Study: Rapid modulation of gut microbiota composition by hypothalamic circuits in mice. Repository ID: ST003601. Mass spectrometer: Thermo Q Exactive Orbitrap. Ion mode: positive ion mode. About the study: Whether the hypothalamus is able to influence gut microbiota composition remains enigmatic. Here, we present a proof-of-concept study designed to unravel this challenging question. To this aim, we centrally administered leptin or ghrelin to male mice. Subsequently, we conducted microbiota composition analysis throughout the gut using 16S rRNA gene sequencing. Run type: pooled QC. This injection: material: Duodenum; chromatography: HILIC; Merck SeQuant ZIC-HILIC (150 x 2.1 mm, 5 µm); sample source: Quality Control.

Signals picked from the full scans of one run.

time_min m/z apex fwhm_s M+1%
10.49 368.0940 7.2e6 10 -
10.49 79.9895 3.2e6 16 -
10.49 267.1335 3.0e6 13 -
10.49 311.0725 2.6e6 13 -
10.49 163.1096 2.1e6 19 -
10.54 125.9378 3.2e7 13 -
10.54 127.1229 9.1e6 10 -
10.54 117.0740 2.8e6 16 -
10.65 81.9877 1.9e7 13 4
10.70 200.0683 2.5e7 16 7
10.75 122.9245 8.5e7 16 1
10.75 62.0603 4.8e7 19 3
10.75 206.8858 3.4e7 16 2
10.75 290.8469 2.1e7 16 3
10.75 374.8082 5.6e6 16 -
10.75 458.7697 3.3e6 16 -
10.75 542.7313 2.2e6 13 -
10.75 376.8062 2.0e6 16 4
10.80 62.0603 2.4e7 19 6
10.86 79.9897 2.0e8 13 3
10.86 139.1190 8.6e6 38 -
10.86 133.1052 6.9e6 32 -
10.91 146.0811 1.0e7 19 6
10.91 162.0761 2.8e6 29 -
10.91 164.0917 2.3e6 19 6
10.91 180.0866 2.0e6 19 -
10.96 126.0220 4.3e8 13 2
10.96 143.0485 7.2e7 13 -
10.96 163.9777 2.8e7 13 -
10.96 167.0484 1.1e7 10 -
10.96 310.1757 3.2e6 16 15
11.02 83.0604 7.7e7 25 -
11.02 81.0448 2.0e7 44 -
11.02 141.0658 2.6e6 13 -
11.02 148.0038 1.9e6 13 -
11.07 229.1545 7.8e6 19 11
11.07 132.0656 6.9e6 13 -
11.07 148.0967 3.3e6 16 7
11.12 90.0549 4.4e8 10 0
11.12 217.1293 2.5e7 13 -
11.12 217.1183 4.4e6 10 -
11.12 213.1232 2.1e6 13 -
11.18 120.0655 7.5e7 22 4
11.18 94.0620 1.6e7 13 -
11.18 125.0760 8.8e6 16 -
11.18 74.0601 4.3e6 22 -
11.18 130.0863 3.6e6 29 9
11.18 146.0811 3.1e6 22 -
11.18 102.0549 2.7e6 22 -
11.18 90.0781 2.5e6 16 -
11.18 90.0509 2.3e6 19 -
11.18 90.0328 1.9e6 9 -
11.23 90.0549 9.0e8 13 0
11.23 91.0582 3.1e7 16 1
11.23 132.0809 6.4e6 16 -
11.23 217.1544 3.1e6 9 -
11.28 132.0767 2.0e9 13 0
11.28 263.1459 1.4e8 13 7
11.28 133.0800 8.7e7 13 2
11.28 133.0737 2.1e7 13 4
11.28 131.0816 3.9e6 16 -
11.28 170.0324 3.6e6 13 -
11.28 111.0916 2.6e6 29 8
11.28 264.1428 2.3e6 13 -
11.33 154.0585 6.0e6 16 -
11.33 241.1543 3.7e6 29 16
11.33 247.0574 3.7e6 13 -
11.33 132.0364 2.7e6 13 -
11.39 83.0604 7.5e7 19 -
11.39 64.0159 4.6e6 13 -
11.39 144.1018 3.0e6 9 -
11.39 105.0418 2.7e6 16 -
11.39 90.0913 2.5e6 95 -
11.44 161.0920 8.8e6 13 -
11.44 189.1233 3.9e6 9 -
11.49 83.0604 5.2e7 13 -
11.49 148.0604 3.0e7 10 6
11.49 265.1115 8.7e6 13 11
11.49 130.0499 2.2e6 10 -
11.54 90.9766 8.8e7 23 1
11.54 134.0188 1.9e6 19 -
11.60 64.0160 1.9e8 23 3
11.60 158.9641 8.5e7 19 2
11.60 226.9514 7.6e7 19 3
11.60 294.9387 2.8e7 19 4
11.60 132.0032 2.7e7 19 4
11.60 362.9260 1.8e7 19 5
11.60 498.9011 6.7e6 19 -
11.60 106.0457 6.2e6 23 2
11.65 430.9135 1.2e7 19 6
11.65 308.0908 6.3e6 13 11
11.65 330.0727 5.5e6 10 9
11.65 352.0546 4.4e6 13 -
11.65 566.8884 4.2e6 19 -
11.65 374.0366 4.2e6 10 -
11.65 136.0481 4.0e6 39 4
11.65 634.8760 2.8e6 19 11
11.65 172.9797 2.7e6 23 2
11.65 442.0240 2.0e6 10 -
11.65 702.8635 1.8e6 19 -
11.76 231.1702 2.5e6 13 -
11.82 132.1019 3.1e7 74 -
11.82 191.0402 8.4e6 10 -
11.87 147.0764 2.1e7 13 6
11.87 120.0032 7.5e6 13 -
11.87 104.1070 5.3e6 10 -
11.87 130.0499 4.5e6 10 -
11.87 162.1124 2.7e6 29 -
11.92 74.0601 6.3e6 13 -
11.92 146.0811 2.8e6 32 7
11.92 79.0431 2.5e6 19 -
11.92 122.0844 2.2e6 19 -
11.92 104.0706 2.2e6 48 4
11.97 76.0394 7.7e7 19 0
11.97 74.0601 5.9e6 42 -
11.97 130.0863 2.7e6 68 -
11.97 117.0658 2.0e6 19 3
11.97 77.0427 1.8e6 19 -
12.03 83.0604 6.3e7 48 3
12.03 90.0550 4.6e7 42 -
12.03 133.0608 3.5e7 13 4
12.03 106.0499 2.6e7 13 3
12.03 81.0448 1.9e7 22 5
12.03 110.0570 2.3e6 10 -
12.08 132.0768 7.3e6 29 -
12.14 134.0447 7.7e6 13 5
12.30 361.1826 6.1e6 13 11
12.46 116.0705 8.1e6 16 -
12.51 81.0448 1.9e7 64 -
12.51 177.0869 2.8e6 13 6
12.57 198.0848 3.2e6 10 -
12.57 139.1190 2.3e6 55 -
12.62 176.1029 2.3e7 13 6
12.62 159.0764 4.4e6 13 6
12.67 100.0757 1.8e6 42 5
12.73 216.0631 5.1e7 13 5
12.73 242.1149 3.6e6 13 8
12.73 238.0448 1.9e6 13 -
12.78 83.0604 6.1e7 42 -
12.78 166.0862 1.2e7 119 -
12.78 120.0807 1.9e6 68 -
12.94 303.1448 5.0e6 13 13
12.94 74.0965 1.9e6 84 -
13.10 76.0393 1.0e7 93 -
13.10 116.0705 1.0e7 64 -
13.10 139.1190 2.2e6 19 -
13.26 269.1605 1.2e7 13 12
13.42 83.0604 8.0e7 22 5
13.48 258.1100 7.8e8 13 9
13.48 515.2128 5.0e7 13 17
13.48 537.1945 4.2e6 16 19
13.48 772.3152 3.6e6 13 29
13.48 124.9991 2.4e6 13 -
13.48 259.1077 2.3e6 16 -
13.48 184.0732 1.9e6 16 -
13.48 64.5264 1.9e6 16 -
13.53 83.0603 8.7e7 9 5
13.53 280.0916 1.2e7 19 8
13.53 258.1215 2.2e6 22 -
13.53 296.0654 2.1e6 19 -
13.69 74.0601 3.1e6 61 -
13.74 90.0550 3.4e7 32 -
13.74 81.0448 1.8e7 77 5
13.74 116.0705 9.5e6 55 -
13.74 120.0655 3.9e6 77 -
13.74 150.0583 3.8e6 22 -
13.74 139.1190 2.3e6 22 -
13.74 132.0768 2.1e6 58 5
13.74 133.1052 1.9e6 16 -
14.27 90.0550 3.4e7 23 0
14.49 287.1169 2.1e6 10 -
14.54 83.0604 7.2e7 45 0
14.54 184.0640 1.9e6 10 -
14.60 184.0734 2.8e8 16 5
14.60 367.1390 3.8e7 16 10
14.60 206.0551 4.4e6 26 6
14.60 550.2052 3.6e6 13 16
14.65 184.0829 1.8e6 13 -
14.70 90.0550 3.2e7 16 4
14.70 104.0706 1.9e6 19 -
14.76 132.1019 2.8e7 16 -
14.76 76.0393 5.2e6 22 -
14.76 150.0583 4.0e6 19 -
14.76 139.1190 2.3e6 16 -
14.86 255.1448 6.1e6 13 10
14.86 198.1236 2.4e6 13 9
14.86 64.0160 2.2e6 22 -
14.97 81.0448 1.7e7 45 -
14.97 203.1502 7.1e6 13 8
15.07 90.0550 2.0e7 26 -
15.07 76.0393 4.3e6 99 -
15.29 288.2026 3.0e6 35 -
15.34 114.0662 1.0e8 420 -
15.34 83.0604 5.4e7 42 -
15.34 319.1396 1.9e6 16 15
15.50 292.2016 4.6e6 16 14
15.56 260.1966 2.9e6 16 12
15.82 150.0583 3.5e6 61 -
15.82 137.0457 2.0e6 32 -
15.87 115.0695 4.6e6 173 -
